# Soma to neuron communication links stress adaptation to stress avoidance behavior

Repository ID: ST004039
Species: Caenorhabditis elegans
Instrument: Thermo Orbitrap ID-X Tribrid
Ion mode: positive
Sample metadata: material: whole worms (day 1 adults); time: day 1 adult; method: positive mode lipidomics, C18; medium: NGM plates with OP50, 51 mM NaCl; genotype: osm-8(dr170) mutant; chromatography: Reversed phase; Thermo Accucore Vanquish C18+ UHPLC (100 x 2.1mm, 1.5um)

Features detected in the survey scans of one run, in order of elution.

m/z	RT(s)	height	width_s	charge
731.606	758	9.6e4	8	-
761.588	760	9.3e5	17	1
618.509	760	1.6e5	12	1
377.228	760	1.1e5	43	-
645.476	760	9.5e4	8	-
742.538	761	8.9e5	11	1
304.212	761	1.5e5	46	-
880.653	761	1.5e5	9	1
381.188	761	1.0e5	97	-
844.582	763	6.6e5	11	1
341.157	763	1.3e5	38	-
339.141	763	1.1e5	40	-
391.252	763	1.1e5	40	-
704.522	764	8.5e5	15	1
390.285	764	1.5e5	40	-
790.535	764	1.4e5	11	1
353.157	764	9.2e4	40	-
474.270	766	1.3e5	41	-
308.207	766	1.1e5	40	-
409.263	766	1.0e5	35	-
419.239	766	9.8e4	38	-
532.312	766	9.7e4	100	-
763.632	766	9.4e4	9	-
780.553	767	8.0e5	11	1
334.222	767	4.1e5	46	1
464.285	767	3.5e5	43	-
306.191	767	3.3e5	43	-
434.275	767	2.6e5	43	-
378.249	767	2.0e5	43	-
466.301	767	2.0e5	38	-
480.317	767	1.3e5	38	-
836.616	769	4.4e5	12	1
294.191	769	1.8e5	43	-
861.633	769	1.6e5	8	-
410.275	769	1.4e5	37	-
758.569	770	6.1e5	11	1
833.602	770	3.6e5	8	1
360.238	770	2.9e5	46	-
807.586	770	1.4e5	11	1
474.342	770	1.2e5	46	-
